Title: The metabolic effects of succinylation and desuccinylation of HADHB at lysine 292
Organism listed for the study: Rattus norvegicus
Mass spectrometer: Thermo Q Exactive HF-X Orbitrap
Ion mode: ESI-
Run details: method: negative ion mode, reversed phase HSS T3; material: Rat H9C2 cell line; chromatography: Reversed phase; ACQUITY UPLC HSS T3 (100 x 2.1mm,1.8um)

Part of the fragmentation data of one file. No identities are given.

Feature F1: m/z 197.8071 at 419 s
>25% at m/z 160.8413 162.8372 197.8063.

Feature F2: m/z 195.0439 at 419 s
>25% at m/z 113.0207 160.8412.
5-25% at m/z 88.0135 88.0472 89.0202 112.0136 114.0258 130.9915 176.8944 195.0438.

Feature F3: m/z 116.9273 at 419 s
>25% at m/z 116.9270.
5-25% at m/z 99.9248.
<5% at m/z 100.9253.

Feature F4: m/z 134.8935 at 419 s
>25% at m/z 134.8927.
<5% at m/z 92.0239 99.9248.

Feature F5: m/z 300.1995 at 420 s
>25% at m/z 78.9577.
5-25% at m/z 221.1535 237.2212 255.2326 281.2109 283.9955.
<5% at m/z 238.2246.

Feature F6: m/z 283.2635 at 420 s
>25% at m/z 283.2622.
<5% at m/z 74.0236.

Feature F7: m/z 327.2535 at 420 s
>25% at m/z 265.2531 309.2433 327.2504.
5-25% at m/z 266.2580 310.2443.

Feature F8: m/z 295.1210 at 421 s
>25% at m/z 279.0915.
5-25% at m/z 80.9639 96.9586 113.0964 147.0838 179.1440 251.0600 251.2394 277.2138 280.0903.

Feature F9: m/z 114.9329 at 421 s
>25% at m/z 114.9331.
5-25% at m/z 97.9305.
<5% at m/z 71.0126 99.9248.

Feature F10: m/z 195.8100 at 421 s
>25% at m/z 160.8414 195.8088.
5-25% at m/z 89.0203 113.0195 114.0260.
<5% at m/z 112.0136.

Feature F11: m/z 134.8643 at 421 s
>25% at m/z 99.9247 134.8645.
5-25% at m/z 92.0239.

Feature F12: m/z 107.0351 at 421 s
>25% at m/z 65.0133 79.9560 107.0358.
5-25% at m/z 64.0182 65.9975 80.9640.

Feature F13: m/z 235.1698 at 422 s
>25% at m/z 235.1711.
5-25% at m/z 59.0128 79.9561.
<5% at m/z 61.9872 80.9640 96.9590 134.8929 155.1438 199.8499 207.9523.

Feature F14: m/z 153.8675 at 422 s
>25% at m/z 153.8678.
<5% at m/z 96.9589.

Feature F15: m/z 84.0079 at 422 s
>25% at m/z 84.0082.
5-25% at m/z 72.9925.

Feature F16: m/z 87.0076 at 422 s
>25% at m/z 87.0074.
5-25% at m/z 59.0127.
<5% at m/z 59.9843 72.9918.

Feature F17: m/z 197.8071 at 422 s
>25% at m/z 160.8413 162.8372 197.8063.

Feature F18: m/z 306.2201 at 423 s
>25% at m/z 79.9561 80.9641 96.9590.
5-25% at m/z 82.9601 99.9249 118.8982 143.0453 199.1693 221.1521 270.9314.

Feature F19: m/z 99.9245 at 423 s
>25% at m/z 99.9248.
<5% at m/z 57.0336 71.0125 73.0286.

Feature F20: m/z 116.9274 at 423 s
>25% at m/z 116.9270.
5-25% at m/z 99.9248.
<5% at m/z 100.9253.

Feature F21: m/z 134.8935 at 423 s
>25% at m/z 134.8927.
<5% at m/z 92.0239 99.9247.

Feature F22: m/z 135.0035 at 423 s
>25% at m/z 99.9245.

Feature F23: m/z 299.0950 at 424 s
>25% at m/z 99.9247 116.9269.
5-25% at m/z 84.9374 100.9326 115.9194 183.0116 184.0149 185.0083 282.9955 299.0967.

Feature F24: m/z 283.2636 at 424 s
>25% at m/z 283.2622.
5-25% at m/z 251.1113.
<5% at m/z 74.0236 78.9579 80.9640 96.9592 183.0120 239.2023 252.1138 266.9637.

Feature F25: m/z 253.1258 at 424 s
>25% at m/z 196.0558 253.1264.
<5% at m/z 96.9589 197.0618 209.0479.

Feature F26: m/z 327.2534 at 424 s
>25% at m/z 265.2536 309.2438 327.2514.
5-25% at m/z 310.2444.
<5% at m/z 266.2585.

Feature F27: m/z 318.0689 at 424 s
>25% at m/z 80.9641 99.9249 118.8981 135.9010 237.1311 282.0945 318.0686.
5-25% at m/z 115.9198 116.9272 134.8929.

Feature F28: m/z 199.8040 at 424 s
>25% at m/z 162.8374 164.8341 199.8045.

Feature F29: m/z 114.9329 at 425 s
>25% at m/z 114.9331.
5-25% at m/z 97.9296.
<5% at m/z 71.0126 99.9248.

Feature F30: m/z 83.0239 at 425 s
>25% at m/z 83.0242.
<5% at m/z 57.0012 57.0433 66.9581 67.9621.

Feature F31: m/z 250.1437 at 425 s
>25% at m/z 250.1444.
5-25% at m/z 205.1582.
<5% at m/z 206.1617 235.1211.

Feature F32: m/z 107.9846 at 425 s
>25% at m/z 65.0134 67.0293 79.9559 80.9632.
5-25% at m/z 65.9975 94.9540 102.0236 107.9845.

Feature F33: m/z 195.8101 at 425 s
>25% at m/z 160.8412 195.8113.
5-25% at m/z 113.0206.
<5% at m/z 89.0201 114.0258 130.9915.

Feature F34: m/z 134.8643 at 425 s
>25% at m/z 99.9245 134.8641.
5-25% at m/z 92.0244.

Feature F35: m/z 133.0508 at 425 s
>25% at m/z 71.0125 97.9306 107.0354 115.0020 115.9197.

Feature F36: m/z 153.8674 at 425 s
>25% at m/z 153.8678.
<5% at m/z 96.9589.

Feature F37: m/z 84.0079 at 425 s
>25% at m/z 84.0082.
5-25% at m/z 68.0006.
<5% at m/z 72.9918 76.0760 76.9722.

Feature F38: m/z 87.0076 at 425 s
>25% at m/z 87.0074.
5-25% at m/z 59.0127.
<5% at m/z 72.9918.

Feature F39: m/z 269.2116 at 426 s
>25% at m/z 59.0127 269.2126.
5-25% at m/z 83.0486 197.1903 225.2203 251.2018.
<5% at m/z 57.0335 62.9630 71.0126 205.1587.

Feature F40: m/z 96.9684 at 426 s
>25% at m/z 78.9577.
5-25% at m/z 96.9681.
<5% at m/z 79.9560 81.9520.

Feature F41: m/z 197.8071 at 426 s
>25% at m/z 160.8414 162.8373 197.8065.

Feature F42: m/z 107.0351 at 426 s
>25% at m/z 65.0135 79.9560 107.0357.
5-25% at m/z 64.0182 65.9975 80.9640.

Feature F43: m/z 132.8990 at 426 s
>25% at m/z 132.8985.
<5% at m/z 71.0125 97.9305 107.0355 115.0020 115.9198.

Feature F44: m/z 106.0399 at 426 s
>25% at m/z 62.5834 65.0134 79.9560 87.8517 91.2647 106.0403.

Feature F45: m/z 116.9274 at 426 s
>25% at m/z 116.9270.
5-25% at m/z 99.9248.
<5% at m/z 100.9253.

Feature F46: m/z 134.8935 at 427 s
>25% at m/z 134.8927.
<5% at m/z 99.9247.

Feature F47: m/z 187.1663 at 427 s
>25% at m/z 187.1666.
<5% at m/z 59.0127 79.9560 107.0488 125.0597 125.0955 141.8661.

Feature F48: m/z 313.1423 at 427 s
>25% at m/z 91.0210 183.0119 184.0152 185.0067 198.0302.
5-25% at m/z 79.9557 197.0262 199.0185 251.2391 295.2257.

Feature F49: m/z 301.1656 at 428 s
>25% at m/z 78.9578 217.0695 285.1347 301.1626.
5-25% at m/z 80.9640 218.0721 221.1536 282.9964 284.9904 286.1352.

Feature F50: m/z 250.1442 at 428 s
>25% at m/z 250.1440.
<5% at m/z 79.9560 96.9591 205.1581 206.1618 235.1208.

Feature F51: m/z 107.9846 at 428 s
>25% at m/z 65.0135.
5-25% at m/z 65.9976 66.0165 67.0289 79.9562 80.9640 107.9833.
<5% at m/z 82.0279.

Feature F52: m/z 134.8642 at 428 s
>25% at m/z 99.9246 134.8641.

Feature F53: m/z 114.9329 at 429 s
>25% at m/z 114.9330.
5-25% at m/z 97.9305.
<5% at m/z 71.0125 71.0492 99.9247.

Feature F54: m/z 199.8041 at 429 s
>25% at m/z 162.8373 164.8341 199.8045.
<5% at m/z 163.8389.

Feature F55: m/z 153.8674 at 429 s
>25% at m/z 153.8678.
<5% at m/z 96.9591.

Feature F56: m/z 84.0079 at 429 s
>25% at m/z 84.0081.
<5% at m/z 55.9196 78.0697.

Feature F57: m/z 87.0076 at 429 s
>25% at m/z 87.0074.
5-25% at m/z 59.0127.
<5% at m/z 72.9925.

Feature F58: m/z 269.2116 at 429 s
>25% at m/z 59.0128 269.2126.
5-25% at m/z 71.0125 197.1902 223.2052 225.2203 251.2020.
<5% at m/z 57.0336 62.9631 83.0487.

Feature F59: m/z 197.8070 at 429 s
>25% at m/z 160.8413 162.8372 197.8063.

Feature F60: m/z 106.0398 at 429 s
>25% at m/z 65.0134 79.9562 106.0404.
5-25% at m/z 52.0161 64.0182 65.9969 80.9640.

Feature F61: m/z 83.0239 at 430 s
>25% at m/z 83.0242.
5-25% at m/z 66.9581 68.0006.
<5% at m/z 52.0048 74.0351.

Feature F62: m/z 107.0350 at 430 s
>25% at m/z 65.0134 79.9560 107.0355.
5-25% at m/z 65.9975 80.9640 87.9224.

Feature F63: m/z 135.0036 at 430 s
>25% at m/z 92.0237 99.9247.

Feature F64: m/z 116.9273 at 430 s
>25% at m/z 116.9270.
5-25% at m/z 99.9248.
<5% at m/z 100.9252.

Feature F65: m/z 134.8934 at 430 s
>25% at m/z 134.8927.
<5% at m/z 92.0239 99.9247.

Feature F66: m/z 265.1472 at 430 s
>25% at m/z 96.9588 265.1463.

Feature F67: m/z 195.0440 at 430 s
>25% at m/z 160.8413.
5-25% at m/z 113.0208.
<5% at m/z 89.0202 114.0259 130.9916.

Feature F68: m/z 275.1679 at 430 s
>25% at m/z 79.9561 275.1694.
5-25% at m/z 80.9641 119.9868.

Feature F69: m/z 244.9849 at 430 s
>25% at m/z 61.9870 180.9874.
5-25% at m/z 78.9576 79.9560 96.9679.
<5% at m/z 80.9640 96.9589 198.1923.

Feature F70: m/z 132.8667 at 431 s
>25% at m/z 132.8672.
<5% at m/z 71.0126 115.0019 115.9197.

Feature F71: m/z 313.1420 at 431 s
>25% at m/z 183.0120 184.0154 185.0066.
5-25% at m/z 78.0401 79.9563 91.0211 186.0135 197.0258 198.0304.
<5% at m/z 98.9552.

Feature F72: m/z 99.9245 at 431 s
>25% at m/z 99.9248.
<5% at m/z 55.0180 71.0125 72.9918.

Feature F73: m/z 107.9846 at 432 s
>25% at m/z 65.0133 79.9559.
5-25% at m/z 65.9975 66.0090 66.0165 67.0293 80.9640 107.9833.
<5% at m/z 81.9521 82.0287.

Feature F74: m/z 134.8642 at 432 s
>25% at m/z 134.8641.
5-25% at m/z 99.9246.
<5% at m/z 92.0238.

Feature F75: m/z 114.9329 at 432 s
>25% at m/z 114.9331.
5-25% at m/z 97.9305.
<5% at m/z 71.0125 99.9247.

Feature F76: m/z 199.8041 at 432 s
>25% at m/z 162.8371 164.8361 199.8043.
5-25% at m/z 163.8389.

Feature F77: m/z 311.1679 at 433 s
>25% at m/z 311.1672.
5-25% at m/z 183.0120.
<5% at m/z 184.0187 197.0261 198.0336.

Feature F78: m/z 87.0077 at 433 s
>25% at m/z 87.0074.
<5% at m/z 57.9493 59.0127 72.9918.

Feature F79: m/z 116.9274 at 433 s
>25% at m/z 116.9270.
5-25% at m/z 99.9248.
<5% at m/z 100.9254.

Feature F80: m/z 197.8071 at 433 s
>25% at m/z 160.8414 162.8372 197.8059.
<5% at m/z 133.0650.

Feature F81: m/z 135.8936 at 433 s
>25% at m/z 135.8938.
5-25% at m/z 80.9640 92.0239 99.9248.
<5% at m/z 78.9577 93.0336 100.9252 105.9595.

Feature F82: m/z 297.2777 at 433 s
>25% at m/z 183.0120 184.0185 297.2781.
5-25% at m/z 149.0094 197.0259 198.0338 253.2519.
<5% at m/z 125.0956 264.9845.

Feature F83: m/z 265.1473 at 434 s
>25% at m/z 96.9588 265.1465.

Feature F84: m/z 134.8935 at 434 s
>25% at m/z 134.8927.
<5% at m/z 92.0238 99.9248.

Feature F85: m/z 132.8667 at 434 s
>25% at m/z 132.8672.
<5% at m/z 71.0126 115.0021 115.9194.

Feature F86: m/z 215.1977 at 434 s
>25% at m/z 215.1968.
<5% at m/z 214.1902 215.1493 215.2476.

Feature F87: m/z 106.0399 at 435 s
>25% at m/z 106.0403.
5-25% at m/z 64.0182 65.0134 79.9560.
<5% at m/z 80.9640.

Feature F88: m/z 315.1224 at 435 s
>25% at m/z 99.9248 115.9197 117.9339 315.1231.
5-25% at m/z 96.9589 100.9328 185.0069 186.0109 270.9462 283.1093.

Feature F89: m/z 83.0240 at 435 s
>25% at m/z 83.0242.
<5% at m/z 66.9581 68.0006 81.0337.

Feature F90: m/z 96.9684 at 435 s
>25% at m/z 78.9577.
5-25% at m/z 96.9681.
<5% at m/z 79.9560.

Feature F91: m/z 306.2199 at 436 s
>25% at m/z 79.9560 80.9640 96.9589.
5-25% at m/z 59.0126 95.9330 211.0257.
<5% at m/z 270.9319.

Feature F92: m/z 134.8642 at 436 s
>25% at m/z 134.8641.
5-25% at m/z 99.9247.
<5% at m/z 92.0238.

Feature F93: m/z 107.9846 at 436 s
>25% at m/z 65.0133.
5-25% at m/z 65.9974 66.0170 67.0293 79.9561.

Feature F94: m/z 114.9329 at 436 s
>25% at m/z 114.9331.
5-25% at m/z 97.9306.
<5% at m/z 71.0126 71.0492 99.9249.

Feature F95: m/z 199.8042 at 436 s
>25% at m/z 162.8372 164.8340 199.8044.
<5% at m/z 163.8389.

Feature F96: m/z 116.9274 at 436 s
>25% at m/z 116.9270.
5-25% at m/z 99.9248.
<5% at m/z 100.9254.

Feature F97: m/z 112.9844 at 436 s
>25% at m/z 68.9944.
5-25% at m/z 112.9844.

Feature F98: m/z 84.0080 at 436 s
>25% at m/z 82.9528 83.0242 84.0082.
5-25% at m/z 84.0272.
<5% at m/z 82.9998.

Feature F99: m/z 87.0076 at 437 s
>25% at m/z 87.0074.
<5% at m/z 59.0127 72.9925.

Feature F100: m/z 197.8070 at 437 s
>25% at m/z 160.8410 162.8369 197.8059.
